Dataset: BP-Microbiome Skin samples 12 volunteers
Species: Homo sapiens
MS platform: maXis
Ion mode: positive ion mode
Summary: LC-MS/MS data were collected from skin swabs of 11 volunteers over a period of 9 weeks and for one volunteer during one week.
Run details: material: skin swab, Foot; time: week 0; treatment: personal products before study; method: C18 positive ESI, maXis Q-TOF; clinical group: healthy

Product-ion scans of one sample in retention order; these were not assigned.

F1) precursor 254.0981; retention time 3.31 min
strong (>30%): 85.0952 97.9927 108.0234 172.0962 194.0148 194.0785 194.1049 195.0796 212.0080 212.9904 247.8650 254.0993

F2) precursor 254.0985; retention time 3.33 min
strong (>30%): 105.0686 111.0757 117.9958 139.1277 150.0987 153.9715 161.0921 172.0922 173.1038 186.1111 217.0948 229.9811 231.1523 254.0988
medium (5-30%): 174.0965 193.1214 203.0220 212.0079 213.0048 236.9459

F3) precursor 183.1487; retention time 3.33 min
strong (>30%): 156.1366 183.1513
medium (5-30%): 97.9698 98.9691 113.8458 113.9656 116.9938 119.0064 123.1096 125.9915 127.0089 137.0928 141.9539 143.9904 157.1440 159.9668 166.8115 172.0592 177.9870
weak (<5%): 141.9723

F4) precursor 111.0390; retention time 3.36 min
strong (>30%): 79.0150 87.9334 88.0024 88.0219 96.0090 97.0264 99.0126 100.0062 100.0320
medium (5-30%): 100.9767 106.0449 106.8818

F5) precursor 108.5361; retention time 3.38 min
strong (>30%): 98.5111
medium (5-30%): 87.0058 89.5177 95.5094 96.0113 98.1778 98.2409 98.4873 98.7815 98.8348 106.2396 107.0196
weak (<5%): 98.7953

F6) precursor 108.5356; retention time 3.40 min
strong (>30%): 86.0036 91.9471 96.0113 98.0183

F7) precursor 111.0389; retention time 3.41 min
strong (>30%): 79.0203 87.0002 88.0224 96.0093 97.0284
medium (5-30%): 100.1395

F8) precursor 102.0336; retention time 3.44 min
strong (>30%): 79.0192 88.0236 91.0258 94.9914 97.0271 100.0321

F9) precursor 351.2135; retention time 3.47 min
strong (>30%): 107.0834 163.1070 173.1511 292.9106 294.1913 305.1376 322.2478 331.1805 332.2305 351.2114
medium (5-30%): 108.9615 207.9752 208.0153 210.9010 250.0263 283.0065 288.0452 293.2135 294.0481 304.0517 311.7853 311.9749 313.1769 313.9549 327.0691 333.2041 333.8994 349.1596

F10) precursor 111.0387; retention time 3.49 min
strong (>30%): 82.0171 87.0035 88.0211 97.0305 99.0130 100.0103 111.0403
medium (5-30%): 91.0249 96.0074

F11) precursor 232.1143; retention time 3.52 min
strong (>30%): 172.0960
medium (5-30%): 87.0410 159.0751 169.0943 169.1641 173.0987 190.9612 208.8447 213.9228 214.9242 217.1051

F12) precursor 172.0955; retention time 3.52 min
strong (>30%): 87.0428 101.0953 116.9724 131.9766 141.0454 143.0665 154.1000 155.1134 160.0368 163.0359 172.0958
medium (5-30%): 149.9406

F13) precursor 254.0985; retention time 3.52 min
strong (>30%): 87.0428 148.0720 172.0959 173.9970 179.1188 193.1547 213.0079 224.0657 238.1135 239.1453 254.0945
medium (5-30%): 111.0465 167.1662 183.9102 212.0197 219.1267 231.0468 243.0872

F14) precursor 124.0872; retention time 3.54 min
strong (>30%): 91.0249 97.0308 100.0355 110.0453 124.0861
medium (5-30%): 79.0574

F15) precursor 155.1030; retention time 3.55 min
strong (>30%): 113.9626 127.1143 128.9882 131.9720 137.0929 138.0045

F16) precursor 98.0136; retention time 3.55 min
strong (>30%): 88.0211

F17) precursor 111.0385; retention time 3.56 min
strong (>30%): 88.0223 94.0289 97.0263 99.0137 100.0103

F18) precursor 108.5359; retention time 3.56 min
strong (>30%): 77.9979 80.0486 86.0054 87.0002 96.0094 98.0203
medium (5-30%): 87.0131

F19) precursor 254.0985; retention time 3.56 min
strong (>30%): 127.1098 143.0665 149.1019 151.9825 153.1267 167.1405 172.0963 175.1449 182.1593 183.0243 187.0454 211.0511 212.0139 213.1443 217.0775 231.0438 235.1350 237.2308 243.1244
medium (5-30%): 171.1687 176.1566 197.1063 222.8295 228.2511

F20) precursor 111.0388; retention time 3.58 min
strong (>30%): 87.0027 88.0211 91.0230 96.0117 99.0119 100.0321 105.0197

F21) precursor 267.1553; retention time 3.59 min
strong (>30%): 81.0728 85.0604 109.1047 131.9742 136.0730 137.1301 157.0829 172.0958 181.1144 186.1139 197.1939 207.0929 208.0237 213.1413 219.0207 223.8723 249.1373 249.2095
medium (5-30%): 166.1166

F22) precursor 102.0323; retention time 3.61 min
strong (>30%): 84.9578 88.0233 91.0230 97.0265

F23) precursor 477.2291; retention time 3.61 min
strong (>30%): 165.0984 180.0165 253.1415 285.0770 308.0928 367.9721 371.1326 442.1484 477.2306
medium (5-30%): 135.0453 209.1521 210.9789 249.1449 262.0494 267.2041 271.0557 287.1146 304.9083 315.1747 321.8053 337.0707 341.9240 360.0603 385.1960 458.2011 471.5697 475.1922 475.2628

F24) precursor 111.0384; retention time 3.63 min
strong (>30%): 87.0041 87.0187 88.0231 97.0289 99.0128 100.0311 109.0383
medium (5-30%): 77.9970 88.8718 100.9408 105.9058 111.0419

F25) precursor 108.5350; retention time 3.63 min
strong (>30%): 87.0039 89.9621 98.0163 99.0128

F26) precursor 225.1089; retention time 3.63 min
strong (>30%): 90.9775 127.0697 157.9888 159.0350 167.9691 183.1481 185.9784 207.1359 207.2132 209.1206 209.1579

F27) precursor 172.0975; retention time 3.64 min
strong (>30%): 87.0428 95.0883 97.9907 112.0733 113.0942 117.9355 129.9450 130.0425 130.9691 148.9757 157.0581 168.9858

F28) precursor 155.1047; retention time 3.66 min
strong (>30%): 95.0848 109.0985 155.1067
medium (5-30%): 79.0522 93.0695 99.0820 113.0627 119.0478 119.0846 131.9697 137.0983 138.0957 142.0435 145.0565 151.8184 152.8169

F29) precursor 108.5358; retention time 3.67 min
strong (>30%): 87.0020 90.9471 96.0093 97.0288 97.9887 100.0341 106.0306
medium (5-30%): 98.0104

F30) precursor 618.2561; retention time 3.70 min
strong (>30%): 145.0504 318.1209 618.2567
medium (5-30%): 127.0424 133.0863 157.0952 163.0616 165.1391 199.0280 213.0685 244.0859 268.9810 269.0266 283.1632 291.1367 293.1977 317.0970 325.1183 363.2619 364.9879 369.2693 408.8886 450.8134 469.2494 518.9960 560.0337 573.3742 615.0328

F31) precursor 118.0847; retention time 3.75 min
strong (>30%): 82.0098 118.0862

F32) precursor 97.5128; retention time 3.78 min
strong (>30%): 96.0104 97.5130

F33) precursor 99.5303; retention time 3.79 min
strong (>30%): 79.0149 88.0223 97.0268

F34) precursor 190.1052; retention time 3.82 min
strong (>30%): 101.0946 130.0854 131.9330 148.9828 175.9744
medium (5-30%): 145.0467 149.9428 172.9756 175.1157 190.1065
weak (<5%): 134.9205

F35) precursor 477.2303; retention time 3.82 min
strong (>30%): 228.9572 475.1925 477.2280
medium (5-30%): 133.0634 156.9458 172.1061 217.0772 222.0139 231.1281 245.1275 254.1037 256.1199 279.1234 283.1676 295.0780 301.0877 309.1996 328.8435 340.0588 349.1591 359.2381 390.2530 415.1352 417.7965 419.1507 440.1021 441.0910 475.2617

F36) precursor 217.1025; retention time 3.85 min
strong (>30%): 113.0582 135.1169 155.1480 158.0786 188.0880 199.1713 201.1062 213.1616 217.1032
medium (5-30%): 198.0143

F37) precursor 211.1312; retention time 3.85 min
strong (>30%): 97.9907 99.0384 108.0833 109.0652 130.0866 163.0409 164.1495 167.1456 176.9357 193.0552 194.9491 195.1327 198.0283

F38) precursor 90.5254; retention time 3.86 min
strong (>30%): 88.0220 88.5254 90.5274
medium (5-30%): 87.5034

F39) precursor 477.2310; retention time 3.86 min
strong (>30%): 477.2281
medium (5-30%): 127.0762 131.0874 145.0996 161.0645 171.0959 191.0469 215.0700 217.0892 221.1679 227.1502 285.2180 291.1575 302.0202 308.9623 315.1712 329.1828 330.0418 331.2057 347.0898 385.0400 392.8734 397.1088 415.1317 415.2815 424.2910 431.1157 475.2507

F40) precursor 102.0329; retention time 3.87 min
strong (>30%): 84.9578 88.0244 97.0249

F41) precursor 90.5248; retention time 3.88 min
strong (>30%): 79.0221 88.0236 88.5235 90.5286

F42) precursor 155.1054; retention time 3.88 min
strong (>30%): 95.0844 117.0692 127.1176 155.1048
medium (5-30%): 99.0800 109.1003 113.9859 137.0919 137.9672

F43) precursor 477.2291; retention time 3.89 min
strong (>30%): 253.1636 477.2304
medium (5-30%): 147.0505 165.0218 173.0726 176.9913 213.0580 243.0903 244.0086 271.1146 287.1551 288.1598 299.1766 307.1166 315.1782 321.1958 363.1867 371.1058 375.8561 379.1490 383.1776 395.4150 399.2588 449.6878 457.2060 459.2528 460.8902 475.2463

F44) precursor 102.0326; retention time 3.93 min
strong (>30%): 79.0179 88.0243 88.0584 89.9752 91.0229 97.0268 100.0182
medium (5-30%): 81.9630 94.0636 98.9573

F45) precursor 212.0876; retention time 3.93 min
strong (>30%): 95.0902 113.9647 123.0744 127.9674 130.0866 153.1266 157.9612 177.0918 194.9536 195.1073 197.1145 204.1397 212.0858
medium (5-30%): 192.9916 195.1712 209.9521

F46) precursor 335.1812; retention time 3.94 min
strong (>30%): 120.0802 123.0788 127.0717 137.0580 154.9376 163.1475 184.0422 203.0193 223.1263 227.1861 232.9391 237.9876 272.1663 273.0952 275.9767 277.1389 278.0983 290.1812 307.0259 313.2012 315.9444 317.2107 324.2491 331.2599 335.1813
medium (5-30%): 228.9604 279.1336 294.1535

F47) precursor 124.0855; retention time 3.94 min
strong (>30%): 78.9938 88.0211 100.0341 105.9405 106.9990 107.0730 124.0847

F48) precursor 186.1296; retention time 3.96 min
strong (>30%): 97.0484 123.1141 127.0695 127.0963 145.1011 151.1113 163.1146 163.1400 169.1176 176.0616 181.1195 184.0882

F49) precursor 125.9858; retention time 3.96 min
strong (>30%): 81.0316 89.9677 102.9682 107.9759

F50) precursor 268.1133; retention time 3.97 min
strong (>30%): 109.0341 111.0779 129.0582 141.0171 143.0807 150.9280 163.0371 170.9685 184.0800 186.1139 187.0915 230.0898 231.0558 231.0860 256.1011 256.1312 256.2920 257.1233 268.1159
medium (5-30%): 168.8695

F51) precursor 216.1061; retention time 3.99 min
strong (>30%): 119.0608 135.1210 155.0170 157.9314 168.9600 174.9635 176.0670 188.9699 193.0924 196.0946 212.0140 214.1033
medium (5-30%): 158.0738 184.0833 206.8643
